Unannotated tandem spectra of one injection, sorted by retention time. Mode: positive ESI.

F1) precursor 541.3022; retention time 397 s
162.052|0.01 175.064|0.02 258.185|0.36 259.189|0.07 260.163|0.11
270.185|0.09 271.189|0.03 280.167|0.47 281.167|0.16 282.145|1.00
283.150|0.13 284.163|0.17 285.165|0.04 286.179|0.07 298.176|0.03
300.161|0.03

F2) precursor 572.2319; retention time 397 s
258.182|0.10 286.184|0.05 296.202|0.05 310.178|0.06 312.198|0.17
313.192|0.09 314.212|0.14 404.045|0.18 417.049|0.11 418.059|0.05
419.064|0.05 434.085|0.08 486.139|0.06 488.137|0.34 489.141|0.09
501.146|0.10 502.149|0.06 515.162|0.05 530.177|0.05 570.235|0.10
572.233|1.00

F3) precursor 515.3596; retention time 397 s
159.069|0.02 172.075|0.01 256.169|0.01 258.188|1.00 258.714|0.05
259.189|0.54 260.165|0.29

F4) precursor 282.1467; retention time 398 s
146.061|0.07 147.068|0.07 172.075|0.06 174.055|0.11 175.063|0.43
176.070|0.04 186.056|0.10 188.069|0.06 199.062|0.05 200.069|0.07
202.086|0.05 209.107|0.05 214.089|0.06 216.103|0.05 280.168|0.25
280.206|0.10 282.146|1.00

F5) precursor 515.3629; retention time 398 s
159.068|0.01 256.170|0.01 258.188|1.00 258.714|0.05 259.190|0.48
260.166|0.36 261.166|0.01

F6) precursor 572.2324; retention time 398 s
172.081|0.06 260.160|0.05 282.140|0.06 310.182|0.05 311.179|0.06
312.197|0.15 314.213|0.18 316.225|0.04 404.044|0.15 405.047|0.08
406.062|0.05 417.055|0.10 418.055|0.08 431.059|0.04 432.075|0.07
446.089|0.05 459.086|0.05 486.147|0.07 487.130|0.04 488.140|0.31
489.142|0.09 490.163|0.05 501.146|0.09 502.133|0.06 515.167|0.11
516.166|0.10 543.191|0.05 570.233|0.09 572.233|1.00

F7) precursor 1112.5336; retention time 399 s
280.164|0.07 281.136|0.12 282.144|0.06 572.237|0.05 593.218|0.05
594.207|0.06 595.224|0.26 596.222|0.18 597.204|0.07 597.240|0.05
851.379|0.07 852.382|0.09 853.374|1.00 854.374|0.89 855.383|0.29
856.358|0.06

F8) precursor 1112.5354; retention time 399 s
280.169|0.06 281.139|0.14 282.146|0.09 283.150|0.05 510.104|0.05
511.122|0.05 541.305|0.09 573.228|0.04 585.262|0.05 586.255|0.04
594.224|0.06 595.224|0.37 596.235|0.17 597.220|0.12 598.230|0.05
851.378|0.11 852.373|0.05 853.376|1.00 854.377|0.60 855.376|0.24
856.384|0.11

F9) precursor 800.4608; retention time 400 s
258.184|0.17 260.164|0.41 261.167|0.09 262.168|0.03 280.168|0.22
281.173|0.05 282.147|1.00 283.150|0.19 284.153|0.04 298.182|0.03
300.162|0.02 304.135|0.02 537.349|0.03 538.307|0.03 539.318|0.08
540.325|0.02 541.305|0.07 542.312|0.05 543.296|0.03 557.272|0.04
558.275|0.04 575.282|0.09 576.291|0.09 577.281|0.02

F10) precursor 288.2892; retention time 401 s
158.058|0.06 175.063|0.32 176.066|0.06 188.069|0.07 189.077|0.07
202.086|0.08 270.278|0.07 286.183|0.28 288.290|1.00

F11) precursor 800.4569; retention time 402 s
258.188|0.06 260.163|0.29 280.168|0.15 281.171|0.06 282.146|1.00
283.149|0.18 539.325|0.09 541.304|0.06 557.270|0.05 575.278|0.13
577.284|0.04

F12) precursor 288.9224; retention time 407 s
175.062|1.00 176.066|0.53 188.072|0.42 189.075|0.31 270.274|0.23
287.182|0.37

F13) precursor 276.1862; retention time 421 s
146.061|0.05 147.068|0.03 148.070|0.01 159.065|0.01 160.074|0.01
162.054|0.01 172.079|0.01 173.081|0.01 174.083|0.01 175.063|0.38
176.067|0.08 188.071|0.10 189.075|0.02 190.079|0.01 202.088|0.02
273.205|0.02 274.181|1.00 276.185|0.05

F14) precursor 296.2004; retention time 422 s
158.054|0.02 158.965|0.03 159.068|0.46 160.072|0.05 172.076|0.32
173.081|0.14 184.074|0.14 185.083|0.11 186.092|0.07 197.078|0.03
198.090|0.08 199.098|0.03 200.111|0.02 210.091|0.04 212.107|0.06
240.139|0.03 294.182|0.19 296.201|1.00

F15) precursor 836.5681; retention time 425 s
292.167|0.04 293.170|0.01 294.184|1.00 295.186|0.23 296.188|0.03
312.194|0.03 426.774|0.02 427.274|0.02 562.368|0.02 562.872|0.01
563.362|0.03 564.363|0.01 565.377|0.41 566.379|0.15 567.382|0.03

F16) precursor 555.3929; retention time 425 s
159.068|0.01 160.075|0.01 186.091|0.01 270.187|0.02 271.187|0.01
272.201|0.63 273.205|0.14 274.204|0.01 284.201|1.00 285.204|0.17
286.209|0.03

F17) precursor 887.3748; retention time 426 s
557.166|0.05 558.168|0.01 614.185|0.06 615.188|0.03 616.181|1.00
617.183|0.39 618.187|0.07 619.189|0.01 885.375|0.01 887.374|0.18

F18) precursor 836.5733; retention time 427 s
292.165|0.02 294.185|1.00 295.187|0.15 296.189|0.02 312.196|0.02
426.773|0.01 435.770|0.01 562.372|0.02 562.872|0.02 563.369|0.01
564.369|0.01 565.379|0.31 566.382|0.12 567.388|0.03

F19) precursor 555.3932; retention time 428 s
270.192|0.02 272.201|0.86 273.205|0.10 284.201|1.00 285.203|0.23
286.183|0.04

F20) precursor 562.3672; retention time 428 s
272.201|0.06 273.205|0.03 274.208|0.01 288.192|0.03 289.200|0.02
290.199|0.01 292.166|0.03 294.184|1.00 295.187|0.13 312.192|0.04

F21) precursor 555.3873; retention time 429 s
159.066|0.03 160.075|0.03 172.074|0.03 270.184|0.06 271.183|0.03
272.199|1.00 273.204|0.18 274.213|0.02 284.200|0.93 285.202|0.19
286.201|0.03 288.196|0.31 289.200|0.02

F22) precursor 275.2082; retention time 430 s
130.064|0.01 159.068|0.31 160.072|0.34 161.075|0.03 172.076|0.16
173.079|0.21 174.085|0.04 175.062|0.02 186.091|0.01 187.094|0.02
272.200|0.20 273.206|1.00 275.209|0.03

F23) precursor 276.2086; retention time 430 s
159.066|0.05 160.071|0.11 161.073|0.07 162.078|0.01 172.075|0.02
173.078|0.04 174.081|0.04 175.062|0.04 188.070|0.01 272.199|0.03
273.204|0.14 274.206|1.00

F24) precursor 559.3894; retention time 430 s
159.069|0.02 270.187|0.01 272.202|1.00 273.204|0.17 274.207|0.01
288.196|0.72 289.199|0.13 290.202|0.01

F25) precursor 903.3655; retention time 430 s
272.199|0.14 294.175|0.05 362.920|0.04 557.162|0.11 565.375|0.07
566.380|0.05 614.176|0.08 616.178|1.00 617.180|0.76 618.173|0.10
901.371|0.05 903.368|0.38

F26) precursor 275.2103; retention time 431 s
130.066|0.01 159.069|0.28 160.073|0.33 161.076|0.03 172.076|0.13
173.080|0.18 174.086|0.04 175.062|0.02 187.095|0.02 272.202|0.18
273.207|1.00 275.208|0.03

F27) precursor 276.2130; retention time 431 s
147.066|0.01 159.068|0.04 160.071|0.10 161.075|0.07 172.077|0.03
173.079|0.05 174.083|0.05 175.063|0.07 176.067|0.01 272.201|0.03
273.205|0.15 274.207|1.00

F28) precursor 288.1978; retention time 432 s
120.045|0.01 130.066|0.01 144.046|0.02 146.060|0.01 158.061|0.03
159.069|0.30 160.072|0.02 162.056|0.08 163.060|0.01 172.077|0.08
173.083|0.02 175.064|0.02 186.092|0.07 187.096|0.01 188.071|0.01
200.108|0.01 214.125|0.01 228.137|0.01 242.156|0.01 270.185|0.01
286.181|0.02 288.199|1.00

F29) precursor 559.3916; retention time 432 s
159.069|0.02 272.203|1.00 273.206|0.16 274.207|0.02 284.204|0.01
285.206|0.01 288.197|0.67 289.200|0.13 290.203|0.02

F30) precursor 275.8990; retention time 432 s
130.066|0.01 159.069|0.08 160.073|0.14 161.074|0.07 162.079|0.01
172.077|0.03 173.080|0.08 174.083|0.05 175.064|0.12 176.068|0.02
188.070|0.02 272.202|0.05 273.206|0.41 274.184|0.35 274.209|1.00

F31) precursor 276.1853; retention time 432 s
130.066|0.02 147.067|0.02 159.068|0.04 160.072|0.13 161.075|0.09
172.077|0.02 173.081|0.07 174.084|0.06 175.064|0.11 176.069|0.01
188.072|0.03 272.202|0.03 273.206|0.21 274.209|1.00 276.187|0.02

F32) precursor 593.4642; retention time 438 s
294.182|1.00 295.185|0.22 296.163|0.05 296.193|0.06 312.197|0.07
322.271|0.36 323.273|0.14 324.281|0.05

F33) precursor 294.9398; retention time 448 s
130.064|0.03 146.054|0.01 156.078|0.02 158.060|0.05 158.964|0.03
159.068|1.00 160.036|0.02 160.073|0.09 168.081|0.08 172.076|0.98
173.082|0.17 183.070|0.02 184.076|0.76 185.083|0.46 186.090|0.17
198.091|0.10 199.101|0.04 200.109|0.06 205.072|0.02 210.092|0.03
211.101|0.02 212.109|0.04 214.122|0.04 224.101|0.02 226.124|0.02
228.138|0.03 242.157|0.02 256.171|0.03

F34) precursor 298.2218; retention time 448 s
130.066|0.03 144.043|0.01 145.053|0.01 146.060|0.01 158.060|0.05
159.070|0.51 160.040|0.01 160.074|0.19 161.077|0.01 168.080|0.01
172.078|0.52 173.083|0.29 174.087|0.03 177.042|0.01 184.076|0.08
185.083|0.05 186.092|0.12 187.095|0.02 198.092|0.07 199.099|0.04
200.107|0.05 201.111|0.01 212.107|0.02 214.123|0.02 226.123|0.01
228.138|0.02 242.153|0.01 256.170|0.01 296.201|0.03 298.220|1.00

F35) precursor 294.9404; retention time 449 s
130.065|0.02 146.060|0.02 158.061|0.05 159.069|1.00 160.076|0.07
172.077|0.95 173.084|0.18 177.041|0.02 184.076|0.07 185.085|0.05
186.092|0.10 198.092|0.06 199.100|0.04 200.107|0.03 212.109|0.02
214.123|0.01 228.138|0.01

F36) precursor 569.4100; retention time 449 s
159.068|0.01 270.188|0.02 271.185|0.01 272.201|0.48 273.204|0.09
286.217|0.09 287.221|0.02 298.217|1.00 299.220|0.20 300.221|0.01

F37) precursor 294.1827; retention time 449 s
120.044|0.04 146.060|0.05 157.086|0.04 158.060|0.05 158.966|0.03
159.068|0.99 160.077|0.18 168.080|0.08 172.076|1.00 173.084|0.20
177.044|0.05 183.071|0.03 184.076|0.28 185.083|0.13 186.092|0.18
198.092|0.07 199.097|0.06 205.074|0.02 210.089|0.06 212.106|0.05
213.112|0.05 226.124|0.03 256.207|0.03 294.179|0.03

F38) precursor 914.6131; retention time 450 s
320.198|1.00 321.202|0.26 322.204|0.03 338.206|0.02 616.175|0.04
617.175|0.02 617.406|0.39 618.408|0.19 619.412|0.05 620.406|0.01

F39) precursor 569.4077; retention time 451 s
172.073|0.02 270.182|0.04 272.200|0.48 273.203|0.09 273.241|0.03
274.180|0.02 274.206|0.04 286.214|0.09 298.216|1.00 299.220|0.19
300.225|0.03

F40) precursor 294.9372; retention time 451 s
130.066|0.02 146.060|0.01 158.060|0.06 159.069|1.00 160.075|0.08
172.077|0.94 173.084|0.21 177.043|0.01 184.076|0.07 185.083|0.04
186.092|0.13 198.091|0.09 199.099|0.03 200.106|0.04 212.108|0.02
214.123|0.02 226.122|0.01 228.137|0.02 242.155|0.01

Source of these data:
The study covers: Pseudomonas, Stenotrophomonas, Achromobacter
MS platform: maXis
Health: cystic fibrosis lung isolate
Material: bacterial culture
Dataset: MicrobialIsolates CFlungs
Repository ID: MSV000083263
